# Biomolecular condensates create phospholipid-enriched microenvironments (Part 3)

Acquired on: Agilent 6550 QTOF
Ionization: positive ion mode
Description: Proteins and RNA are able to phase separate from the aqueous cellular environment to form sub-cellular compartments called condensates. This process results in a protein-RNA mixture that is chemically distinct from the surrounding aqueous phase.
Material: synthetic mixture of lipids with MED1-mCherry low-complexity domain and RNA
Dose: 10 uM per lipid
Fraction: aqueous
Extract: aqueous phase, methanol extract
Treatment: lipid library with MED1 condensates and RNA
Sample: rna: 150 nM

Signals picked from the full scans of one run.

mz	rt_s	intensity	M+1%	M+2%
191.098	129	9.7e3	-	-
274.197	129	9.7e3	-	-
373.950	129	7.0e3	-	-
200.129	129	6.2e3	-	-
610.123	130	1.7e4	-	-
678.479	130	1.2e4	-	-
223.163	130	1.2e4	-	-
259.193	130	8.6e3	-	-
366.112	131	2.6e4	26	-
176.092	131	1.9e4	-	-
343.285	131	1.4e4	-	-
601.471	131	1.1e4	-	-
281.196	131	8.9e3	-	-
138.091	131	6.3e3	-	-
904.693	132	4.1e4	53	17
202.107	132	1.3e4	-	-
804.604	132	7.6e3	-	-
263.181	132	6.4e3	-	-
269.977	132	6.2e3	-	-
209.164	133	2.2e4	-	-
687.545	133	1.3e4	-	-
700.557	133	1.2e4	-	-
230.118	133	9.1e3	-	-
411.374	133	7.0e3	-	-
158.082	134	2.5e4	-	-
224.165	134	1.9e4	-	-
280.079	134	7.6e3	-	-
261.165	134	7.4e3	-	-
111.053	135	2.1e4	-	-
672.526	135	1.7e4	-	-
461.363	135	1.1e4	-	-
185.154	135	9.0e3	-	-
358.297	135	8.4e3	-	-
228.137	135	7.2e3	-	-
205.085	135	7.1e3	-	-
660.514	135	6.6e3	-	-
312.257	135	5.6e3	-	-
791.592	136	1.8e4	-	-
223.167	136	1.1e4	-	-
301.240	136	9.2e3	-	-
